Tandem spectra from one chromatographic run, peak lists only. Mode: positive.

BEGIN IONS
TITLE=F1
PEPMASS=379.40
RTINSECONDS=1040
69.0703 17
73.0448 17
81.0667 13
97.1007 13
266.9956 16
303.3080 18
321.3009 21
321.3136 28
338.3422 100
339.3419 22
END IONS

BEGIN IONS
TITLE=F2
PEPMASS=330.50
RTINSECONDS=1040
75.0255 100
76.0246 6
77.0228 3
117.0735 15
242.2319 4
286.2180 14
287.2163 3
287.2235 5
287.2283 4
328.2665 5
END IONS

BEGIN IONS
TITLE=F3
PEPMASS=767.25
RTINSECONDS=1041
336.0531 56
338.0471 100
340.0470 89
342.0475 32
391.0453 50
393.0533 43
444.0583 43
446.0580 56
448.0473 41
499.0464 35
END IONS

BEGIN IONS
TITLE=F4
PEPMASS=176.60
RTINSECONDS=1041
67.0284 15
67.0307 14
75.0268 13
82.0528 100
91.0533 15
119.0491 11
124.0846 17
124.0877 19
149.0236 18
149.0270 13
END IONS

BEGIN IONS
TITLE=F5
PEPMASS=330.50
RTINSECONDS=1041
75.0256 100
76.0271 7
77.0229 4
88.0554 2
117.0735 16
117.0827 2
242.2298 6
286.2182 27
287.2166 8
328.2668 9
END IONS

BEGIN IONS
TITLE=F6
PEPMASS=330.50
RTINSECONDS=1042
75.0255 100
76.0270 5
77.0240 2
117.0734 20
118.0752 3
242.2317 3
286.2202 18
286.2440 1
287.2233 4
328.2688 6
END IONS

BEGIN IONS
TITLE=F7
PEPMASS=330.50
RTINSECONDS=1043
75.0255 100
76.0282 5
77.0215 3
117.0734 19
117.0841 3
118.0767 3
242.2295 3
286.2177 22
287.2209 6
328.2688 9
END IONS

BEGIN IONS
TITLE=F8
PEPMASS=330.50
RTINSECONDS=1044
75.0257 100
76.0248 6
117.0752 19
242.2319 6
286.2156 21
286.2204 21
287.2188 5
287.2235 6
328.2639 7
328.2690 6
END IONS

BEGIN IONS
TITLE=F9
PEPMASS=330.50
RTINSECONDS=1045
75.0257 100
76.0260 5
77.0230 4
117.0737 15
118.0755 2
242.2211 3
242.2299 4
286.2230 16
287.2213 4
328.2667 6
END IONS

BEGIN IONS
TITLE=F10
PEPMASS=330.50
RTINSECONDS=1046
75.0256 100
76.0271 8
77.0203 4
117.0719 27
118.0722 3
242.2296 6
286.2179 24
287.2234 6
288.2164 3
328.2664 12
END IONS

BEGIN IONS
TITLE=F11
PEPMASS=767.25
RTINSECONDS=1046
336.0504 57
338.0470 100
340.0417 77
342.0370 51
343.0081 35
391.0479 42
393.0476 46
444.0552 43
446.0549 54
499.0588 33
END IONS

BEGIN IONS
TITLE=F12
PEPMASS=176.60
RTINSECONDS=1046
67.0284 15
75.0268 8
77.0377 8
77.0402 8
82.0528 100
91.0533 14
97.0398 9
124.0878 15
149.0202 12
149.0253 15
END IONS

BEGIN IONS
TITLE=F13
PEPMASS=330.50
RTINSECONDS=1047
75.0256 100
76.0259 6
77.0241 4
117.0736 24
242.2256 5
242.2366 4
286.2231 26
287.2191 7
287.2287 5
328.2644 13
END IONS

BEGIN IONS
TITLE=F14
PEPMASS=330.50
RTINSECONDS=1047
75.0255 100
76.0282 6
77.0228 3
117.0719 19
117.0825 3
118.0767 2
242.2294 5
286.2201 21
287.2184 6
328.2611 7
END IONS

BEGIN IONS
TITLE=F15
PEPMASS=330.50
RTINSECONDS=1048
69.0681 2
75.0256 100
76.0283 7
77.0241 5
117.0735 21
118.0753 4
242.2273 5
286.2178 22
287.2209 4
328.2663 7
END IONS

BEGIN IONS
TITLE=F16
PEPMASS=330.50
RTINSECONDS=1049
75.0255 100
76.0282 8
77.0240 4
117.0718 20
242.2272 4
286.2034 6
286.2225 23
287.2232 5
326.3777 3
328.2662 8
END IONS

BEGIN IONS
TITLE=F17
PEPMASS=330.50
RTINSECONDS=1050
69.0679 3
75.0254 100
76.0257 8
77.0239 4
117.0718 20
118.0797 4
242.2273 9
286.2249 31
287.2233 9
328.2689 11
END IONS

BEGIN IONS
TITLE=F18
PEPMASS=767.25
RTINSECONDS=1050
336.0477 51
338.0495 100
340.0468 79
342.9975 32
391.0506 41
393.0475 42
444.0522 31
446.0488 33
446.0637 38
448.0470 40
END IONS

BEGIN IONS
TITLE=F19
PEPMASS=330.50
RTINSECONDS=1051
75.0257 100
76.0272 9
77.0242 3
117.0706 15
117.0828 3
242.2321 4
286.2182 20
286.2278 17
287.2166 5
328.2616 8
END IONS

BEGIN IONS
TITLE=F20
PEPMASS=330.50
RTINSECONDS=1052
75.0256 100
76.0259 7
77.0204 3
117.0720 14
118.0707 3
242.2254 6
286.2181 21
287.2212 8
326.3782 3
328.2692 8
END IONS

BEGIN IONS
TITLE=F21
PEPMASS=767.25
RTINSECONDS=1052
336.0454 50
336.0583 51
338.0523 100
340.0470 70
342.0424 34
391.0565 53
393.0534 44
444.0495 43
446.0521 45
448.0443 41
END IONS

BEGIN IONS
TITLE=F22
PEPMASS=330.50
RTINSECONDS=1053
71.0846 1
75.0254 100
76.0257 7
77.0215 4
117.0734 24
118.0767 3
242.2296 5
286.2251 18
287.2187 6
328.2665 7
END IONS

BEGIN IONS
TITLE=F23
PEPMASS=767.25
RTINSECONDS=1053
336.0479 63
338.0575 100
340.0470 78
342.0423 43
391.0565 53
393.0478 61
444.0465 50
446.0522 67
448.0473 51
499.0497 49
END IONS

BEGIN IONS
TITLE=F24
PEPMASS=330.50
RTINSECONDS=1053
75.0254 100
76.0232 11
77.0215 4
77.0276 3
117.0703 21
242.2274 6
286.1988 3
286.2179 24
287.2186 7
328.2664 10
END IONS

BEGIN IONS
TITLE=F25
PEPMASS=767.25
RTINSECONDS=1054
285.0426 39
336.0530 49
338.0444 100
340.0443 68
343.0003 39
391.0508 51
393.0533 39
444.0523 40
446.0550 51
499.0495 37
END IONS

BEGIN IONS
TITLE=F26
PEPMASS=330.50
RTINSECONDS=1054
75.0256 100
76.0247 9
77.0204 4
117.0736 23
118.0784 3
242.2277 5
286.2230 28
287.2238 6
328.2591 8
328.2744 9
END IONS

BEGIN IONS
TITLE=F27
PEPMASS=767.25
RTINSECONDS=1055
285.0525 43
287.0421 33
336.0508 52
338.0474 100
340.0498 72
342.0452 29
391.0567 49
393.0452 45
444.0587 37
446.0494 47
END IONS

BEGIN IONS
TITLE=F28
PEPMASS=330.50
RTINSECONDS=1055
75.0256 100
76.0271 5
77.0216 4
117.0720 22
118.0753 2
242.2319 5
286.2204 17
287.2212 5
328.2563 4
328.2665 6
END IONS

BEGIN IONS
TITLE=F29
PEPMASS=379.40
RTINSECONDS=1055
71.0848 6
83.0833 4
111.0439 5
129.0545 11
149.0218 100
150.0256 8
167.0333 9
266.9938 6
338.3376 16
339.3450 5
END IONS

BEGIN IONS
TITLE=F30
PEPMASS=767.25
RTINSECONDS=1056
285.0475 42
336.0505 56
338.0497 100
340.0418 69
341.0022 32
343.0082 41
391.0480 48
393.0449 43
444.0494 44
446.0550 44
END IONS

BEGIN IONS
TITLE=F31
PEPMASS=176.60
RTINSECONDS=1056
67.0285 16
75.0256 12
77.0378 8
82.0529 100
83.0589 7
91.0533 14
91.0560 13
124.0862 30
149.0235 16
149.0287 10
END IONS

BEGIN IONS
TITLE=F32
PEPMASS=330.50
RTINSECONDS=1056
75.0256 100
76.0247 6
77.0217 4
117.0720 18
118.0738 2
242.2275 4
286.2203 19
287.2235 6
326.3780 2
328.2690 8
END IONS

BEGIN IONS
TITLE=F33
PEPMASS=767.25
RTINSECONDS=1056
336.0556 55
338.0470 100
340.0417 84
342.0500 30
391.0563 48
393.0476 40
444.0581 52
446.0459 43
446.0667 44
448.0471 36
END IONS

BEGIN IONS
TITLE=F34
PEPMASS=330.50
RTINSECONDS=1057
75.0268 100
76.0246 9
77.0203 4
117.0703 26
118.0706 4
242.2292 5
286.2222 27
287.2181 7
287.2301 5
328.2632 11
END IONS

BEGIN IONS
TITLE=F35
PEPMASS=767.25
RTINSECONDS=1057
285.0493 32
336.0549 55
338.0489 100
340.0514 79
342.0441 40
391.0498 47
393.0495 46
444.0453 37
446.0509 53
501.0606 34
END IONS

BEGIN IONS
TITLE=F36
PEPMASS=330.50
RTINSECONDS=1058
75.0255 100
76.0270 6
77.0228 3
117.0734 23
118.0721 4
242.2315 5
286.2175 18
286.2437 3
287.2182 6
328.2710 8
END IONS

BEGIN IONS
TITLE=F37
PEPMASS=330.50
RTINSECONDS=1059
75.0254 100
76.0269 5
77.0238 4
117.0747 22
185.1129 4
242.2248 4
286.2150 34
287.2206 11
287.2325 6
328.2659 14
END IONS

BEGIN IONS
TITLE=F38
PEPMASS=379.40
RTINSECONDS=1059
71.0834 3
73.0459 2
121.0253 1
149.0231 100
149.0662 4
150.0270 58
167.0366 5
266.9886 2
267.0001 3
338.3447 5
END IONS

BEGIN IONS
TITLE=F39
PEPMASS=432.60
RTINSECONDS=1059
89.0586 33
133.0847 30
133.0879 26
149.0214 92
338.3318 62
338.3447 100
338.3551 43
413.2642 53
413.2757 45
413.2814 28
END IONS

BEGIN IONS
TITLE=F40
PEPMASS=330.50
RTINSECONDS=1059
75.0242 100
76.0269 7
77.0214 4
117.0732 16
242.2227 6
242.2337 8
243.2314 3
286.2176 22
287.2279 6
328.2635 7
END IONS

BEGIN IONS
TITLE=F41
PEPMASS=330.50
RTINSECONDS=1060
75.0268 100
76.0284 6
117.0721 22
117.0827 4
118.0739 3
242.2299 7
286.2230 21
287.2166 6
288.2191 3
328.2617 11
END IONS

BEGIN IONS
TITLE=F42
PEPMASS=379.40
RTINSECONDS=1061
71.0848 8
73.0462 9
83.0859 4
149.0219 100
150.0257 11
167.0316 8
266.9963 13
321.3043 4
338.3405 13
355.0668 7
END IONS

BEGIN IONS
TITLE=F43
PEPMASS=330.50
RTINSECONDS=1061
75.0243 100
76.0270 8
77.0240 5
117.0734 15
185.1208 3
242.2273 5
286.2153 29
286.2344 8
287.2256 9
328.2611 15
END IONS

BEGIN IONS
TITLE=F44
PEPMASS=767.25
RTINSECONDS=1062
328.2688 72
336.0554 50
338.0468 100
340.0388 61
340.0492 72
391.0532 37
393.0557 43
444.0460 42
444.0609 42
446.0516 44
END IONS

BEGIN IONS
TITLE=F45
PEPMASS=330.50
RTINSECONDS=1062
75.0256 100
76.0271 10
77.0216 4
89.0588 2
117.0582 3
117.0735 18
242.2317 4
286.2177 19
287.2185 5
328.2687 6
END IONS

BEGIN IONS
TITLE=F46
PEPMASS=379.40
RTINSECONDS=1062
73.0473 17
149.0234 100
266.9889 19
266.9958 16
267.0004 15
338.3347 35
338.3398 41
338.3450 38
338.3554 20
339.3421 14
END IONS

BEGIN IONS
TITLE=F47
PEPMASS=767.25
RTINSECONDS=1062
285.0449 29
336.0502 47
338.0493 100
340.0440 66
342.0471 32
391.0531 36
393.0500 34
444.0548 32
446.0515 35
448.0407 28
END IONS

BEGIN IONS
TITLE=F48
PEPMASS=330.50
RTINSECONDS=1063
75.0244 100
76.0247 7
117.0720 20
118.0738 5
242.2319 17
243.2252 4
286.2156 52
287.2211 17
326.3780 5
328.2690 14
END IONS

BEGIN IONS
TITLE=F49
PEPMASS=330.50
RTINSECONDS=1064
75.0256 100
76.0258 6
77.0228 6
117.0720 19
118.0723 3
242.2299 8
243.2364 3
286.2159 47
287.2167 10
328.2618 16
END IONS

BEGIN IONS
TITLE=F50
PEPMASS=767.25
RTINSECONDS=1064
285.0454 30
336.0587 43
338.0527 100
340.0500 76
391.0569 46
393.0510 50
444.0559 40
446.0467 46
446.0616 40
448.0478 32
END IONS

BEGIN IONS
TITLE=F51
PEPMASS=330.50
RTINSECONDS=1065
75.0256 100
76.0247 7
117.0705 11
286.2085 8
286.2132 11
286.2204 15
286.2252 8
286.2323 6
328.2640 4
328.2716 4
END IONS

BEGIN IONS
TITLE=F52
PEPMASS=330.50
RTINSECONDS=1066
75.0243 100
76.0258 9
77.0228 4
117.0735 21
118.0738 3
242.2277 5
286.2182 27
287.2214 5
287.2333 5
328.2668 8
END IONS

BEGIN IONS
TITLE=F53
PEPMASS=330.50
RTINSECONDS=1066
75.0257 100
76.0247 7
77.0242 4
117.0646 3
117.0737 19
242.2279 7
286.2209 28
287.2240 6
328.2568 8
328.2722 7
END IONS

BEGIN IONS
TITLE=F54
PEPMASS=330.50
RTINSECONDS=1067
75.0254 100
76.0232 5
77.0226 3
117.0733 22
118.0781 3
242.2251 8
286.2154 31
287.2209 6
287.2328 6
328.2637 12
END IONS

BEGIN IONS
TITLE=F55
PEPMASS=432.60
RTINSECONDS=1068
71.0846 46
89.0613 25
133.0831 25
149.0233 100
338.3374 46
338.3477 42
349.3458 26
366.3793 67
367.3681 26
367.3789 28
END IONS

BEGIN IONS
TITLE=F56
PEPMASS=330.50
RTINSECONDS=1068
71.0836 2
75.0256 100
76.0258 10
77.0203 3
117.0720 28
118.0753 3
242.2318 5
286.2203 24
287.2162 5
328.2587 9
END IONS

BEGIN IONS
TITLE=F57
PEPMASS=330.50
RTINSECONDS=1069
75.0267 100
76.0258 8
77.0252 3
117.0719 21
118.0722 4
242.2296 5
286.2251 22
287.2187 5
326.3781 4
328.2614 13
END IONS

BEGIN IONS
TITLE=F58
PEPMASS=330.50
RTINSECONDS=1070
75.0255 100
76.0245 6
77.0215 3
117.0750 19
118.0737 3
242.2298 6
286.2181 20
287.2261 6
328.2565 6
328.2693 7
END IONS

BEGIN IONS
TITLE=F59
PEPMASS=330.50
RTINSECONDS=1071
75.0255 100
76.0234 6
77.0228 3
117.0735 17
117.0827 3
242.2322 9
286.2208 31
287.2120 6
288.2241 3
328.2645 7
END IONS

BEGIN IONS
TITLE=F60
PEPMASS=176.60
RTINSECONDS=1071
65.0376 9
65.0398 9
67.0296 17
82.0516 100
83.0564 9
91.0533 19
91.0574 11
124.0846 15
124.0878 12
149.0236 11
END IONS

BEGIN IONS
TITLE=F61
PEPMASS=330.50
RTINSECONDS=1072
75.0244 100
76.0210 4
76.0284 6
77.0229 4
117.0721 16
242.2233 4
242.2342 6
286.2206 26
287.2213 6
328.2667 11
END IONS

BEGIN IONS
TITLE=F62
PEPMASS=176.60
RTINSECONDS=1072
65.0363 6
65.0385 8
67.0283 22
77.0376 8
82.0515 100
83.0562 8
91.0532 16
124.0877 19
149.0218 11
149.0252 9
END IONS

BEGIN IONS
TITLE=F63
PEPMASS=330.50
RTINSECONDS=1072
75.0255 100
76.0233 6
77.0228 4
117.0750 30
118.0707 3
242.2299 4
286.1896 2
286.2206 18
287.2190 7
328.2694 10
END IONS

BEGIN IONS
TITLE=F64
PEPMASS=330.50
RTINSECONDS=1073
75.0254 100
76.0208 3
76.0269 6
77.0227 4
117.0719 16
118.0736 3
242.2319 8
286.2205 35
287.2237 13
328.2667 14
END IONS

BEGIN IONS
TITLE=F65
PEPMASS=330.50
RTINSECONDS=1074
75.0257 100
76.0260 6
77.0217 4
117.0722 22
242.2279 3
286.2209 17
286.2376 4
287.2169 4
287.2288 5
328.2620 5
END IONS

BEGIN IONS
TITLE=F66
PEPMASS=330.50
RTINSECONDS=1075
75.0258 100
76.0261 8
77.0244 4
117.0739 19
242.2304 6
286.2236 23
286.2427 3
287.2244 7
328.2649 6
328.2777 6
END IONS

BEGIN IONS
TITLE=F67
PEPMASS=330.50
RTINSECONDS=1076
75.0257 100
76.0247 9
77.0230 3
117.0707 23
242.2280 7
286.2233 34
287.2289 8
326.3838 4
328.2646 9
328.2774 6
END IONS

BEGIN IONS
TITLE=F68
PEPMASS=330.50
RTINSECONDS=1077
75.0257 100
76.0247 6
117.0736 21
242.2298 14
286.2181 53
286.2396 8
287.2237 15
288.2142 5
288.2262 3
328.2667 20
END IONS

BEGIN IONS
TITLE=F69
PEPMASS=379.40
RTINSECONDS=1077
73.0462 21
83.0847 25
97.1038 19
149.0253 30
267.0054 26
303.3037 16
321.3117 27
321.3219 22
338.3430 100
339.3452 25
END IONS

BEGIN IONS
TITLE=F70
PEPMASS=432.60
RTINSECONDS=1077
71.0825 39
71.0849 69
85.0999 22
89.0576 15
149.0115 14
149.0253 100
338.3300 21
338.3352 33
338.3456 26
338.3507 22
END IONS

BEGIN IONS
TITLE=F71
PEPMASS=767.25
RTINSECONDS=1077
285.0429 35
336.0533 47
338.0524 100
340.0315 40
340.0471 54
391.0538 41
393.0507 39
444.0615 41
446.0582 47
499.0497 37
END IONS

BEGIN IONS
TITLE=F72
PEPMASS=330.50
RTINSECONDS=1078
75.0256 100
76.0258 5
77.0228 5
117.0704 15
242.2274 6
286.2202 26
286.2393 4
287.2234 8
288.2259 2
328.2613 9
END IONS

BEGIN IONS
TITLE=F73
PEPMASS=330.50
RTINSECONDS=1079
75.0256 100
76.0221 4
76.0283 8
117.0735 25
242.2363 11
286.2132 38
287.2211 10
288.2213 5
328.2563 9
328.2742 11
END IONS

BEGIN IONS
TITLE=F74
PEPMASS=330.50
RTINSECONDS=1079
75.0254 100
76.0232 6
76.0305 5
117.0717 23
117.0808 6
118.0750 6
242.2248 5
286.2174 28
287.2206 10
328.2684 11
END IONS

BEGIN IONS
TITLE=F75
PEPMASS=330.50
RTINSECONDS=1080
75.0268 100
76.0246 8
76.0307 5
117.0720 27
242.2322 6
286.2184 25
286.2447 5
287.2239 6
328.2619 7
328.2747 7
END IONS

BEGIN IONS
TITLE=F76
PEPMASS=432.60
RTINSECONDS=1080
71.0848 35
85.0998 13
127.1515 5
133.0867 7
149.0219 100
150.0240 13
167.0316 5
338.3434 15
339.3508 6
406.3271 5
END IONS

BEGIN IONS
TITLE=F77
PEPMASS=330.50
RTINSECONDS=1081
75.0257 100
76.0284 6
77.0229 4
88.0594 2
117.0736 17
242.2277 5
286.2206 17
287.2238 6
328.2617 5
328.2770 4
END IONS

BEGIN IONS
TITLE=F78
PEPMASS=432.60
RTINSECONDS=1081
71.0849 59
85.1012 23
85.1051 12
127.1468 7
149.0236 100
150.0223 7
150.0275 14
167.0335 7
338.3353 7
338.3430 8
END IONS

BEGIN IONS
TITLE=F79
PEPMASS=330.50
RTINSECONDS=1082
75.0256 100
76.0258 9
77.0216 4
81.0719 2
117.0735 29
118.0784 3
242.2277 4
286.2159 18
287.2238 7
328.2643 8
END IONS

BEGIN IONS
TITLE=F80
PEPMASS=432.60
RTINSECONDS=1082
71.0848 96
85.1024 35
127.1499 21
149.0218 100
150.0274 9
167.0352 9
275.1638 5
293.1756 6
293.1853 5
338.3405 11
END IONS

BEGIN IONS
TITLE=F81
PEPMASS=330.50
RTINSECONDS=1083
75.0256 100
76.0271 7
77.0216 3
117.0721 21
118.0738 3
242.2256 5
286.2207 21
287.2287 5
288.2168 2
328.2644 7
END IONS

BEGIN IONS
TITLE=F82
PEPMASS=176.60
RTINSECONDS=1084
65.0377 9
67.0286 20
82.0518 100
83.0540 9
83.0566 9
91.0522 20
91.0562 15
124.0849 13
124.0880 15
149.0238 8
END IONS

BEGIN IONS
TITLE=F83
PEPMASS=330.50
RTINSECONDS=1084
75.0258 100
76.0249 7
117.0723 36
286.2090 14
286.2161 29
286.2233 28
286.2328 12
287.2193 7
328.2594 10
328.2722 9
END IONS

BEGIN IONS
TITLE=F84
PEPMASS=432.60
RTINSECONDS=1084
71.0850 66
72.0899 6
85.1027 31
89.0604 3
127.1502 10
149.0238 100
150.0277 10
167.0319 6
293.1735 6
338.3356 4
END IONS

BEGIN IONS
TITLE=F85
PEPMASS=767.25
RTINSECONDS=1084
336.0459 56
338.0502 100
340.0423 80
341.0158 47
343.0061 44
355.0698 78
371.1011 54
391.0570 41
429.0818 41
441.2960 39
END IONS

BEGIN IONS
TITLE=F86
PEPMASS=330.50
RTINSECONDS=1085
75.0257 100
76.0260 8
77.0230 4
117.0738 21
242.2260 5
286.2165 30
287.2173 6
288.2317 3
326.3842 5
328.2625 14
END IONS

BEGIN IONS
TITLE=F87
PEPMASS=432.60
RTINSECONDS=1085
71.0849 55
85.1013 26
127.1470 9
127.1502 9
149.0222 100
150.0191 4
150.0277 12
167.0319 6
293.1714 4
293.1787 5
END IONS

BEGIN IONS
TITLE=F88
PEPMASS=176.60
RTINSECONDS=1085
65.0376 8
67.0285 19
77.0378 9
82.0517 100
83.0539 7
83.0564 10
91.0507 11
91.0534 16
124.0864 23
149.0221 12
END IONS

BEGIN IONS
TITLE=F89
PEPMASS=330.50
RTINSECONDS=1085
75.0257 100
76.0260 8
88.0568 5
117.0768 20
242.2193 3
242.2303 7
286.2187 33
287.2171 8
288.2220 4
328.2648 10
END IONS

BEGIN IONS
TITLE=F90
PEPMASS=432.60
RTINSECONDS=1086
71.0849 56
72.0886 3
85.1012 29
127.1469 11
127.1533 5
149.0238 100
150.0259 14
167.0337 4
275.1596 3
293.1761 4
END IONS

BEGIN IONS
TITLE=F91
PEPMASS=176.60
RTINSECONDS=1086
65.0388 11
67.0286 18
77.0391 9
82.0517 100
83.0552 8
91.0535 23
124.0832 9
124.0880 13
149.0221 11
149.0255 9
END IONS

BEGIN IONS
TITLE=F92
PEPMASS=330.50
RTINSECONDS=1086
75.0258 100
76.0248 9
117.0707 27
242.2257 7
242.2345 8
243.2300 6
286.2232 35
287.2216 12
288.2217 5
328.2721 14
END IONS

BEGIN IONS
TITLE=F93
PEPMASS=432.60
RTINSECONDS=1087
71.0862 66
72.0863 3
72.0910 3
85.1013 36
86.1049 2
127.1470 9
149.0238 100
150.0276 8
167.0318 5
293.1758 3
END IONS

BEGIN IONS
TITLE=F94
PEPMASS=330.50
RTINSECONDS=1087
75.0243 100
76.0270 7
77.0240 6
117.0749 28
242.2270 6
286.2245 29
287.2205 7
328.2530 6
328.2606 10
328.2708 8
END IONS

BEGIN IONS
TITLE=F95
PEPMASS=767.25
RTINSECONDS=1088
223.0660 39
341.0196 42
355.0710 85
356.0657 30
371.1023 100
372.1057 37
429.0859 56
429.0976 45
441.3031 55
445.1189 47
END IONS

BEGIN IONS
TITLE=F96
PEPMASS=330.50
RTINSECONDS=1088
71.0836 3
75.0255 100
76.0233 8
77.0215 4
117.0733 38
118.0751 6
242.2269 6
286.2124 20
287.2155 7
328.2630 17
END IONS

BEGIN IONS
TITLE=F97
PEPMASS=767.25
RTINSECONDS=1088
223.0617 38
338.0435 35
341.0142 39
355.0708 79
356.0655 29
371.1021 80
372.0973 32
429.0886 41
441.2939 100
445.1216 47
END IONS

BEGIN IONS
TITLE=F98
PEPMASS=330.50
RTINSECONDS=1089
75.0254 100
76.0244 7
76.0306 5
117.0717 22
118.0750 4
242.2269 5
286.2197 25
287.2205 6
287.2324 5
328.2581 9
END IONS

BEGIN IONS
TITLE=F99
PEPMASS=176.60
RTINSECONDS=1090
65.0387 10
67.0285 17
77.0378 9
82.0529 100
83.0551 8
83.0577 8
91.0533 23
91.0560 16
124.0877 16
149.0252 11
END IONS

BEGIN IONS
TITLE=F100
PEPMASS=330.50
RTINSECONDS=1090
75.0257 100
76.0259 7
77.0229 5
117.0720 23
118.0769 3
242.2294 6
286.2224 31
287.2208 6
326.3777 3
328.2635 13
END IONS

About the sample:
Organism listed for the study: Water
Study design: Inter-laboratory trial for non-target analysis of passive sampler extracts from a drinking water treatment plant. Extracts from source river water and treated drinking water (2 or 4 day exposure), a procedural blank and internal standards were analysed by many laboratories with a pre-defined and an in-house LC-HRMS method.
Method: in-house method, reversed-phase LC-HRMS
Material: drinking water passive sampler extract
Keywords: Network
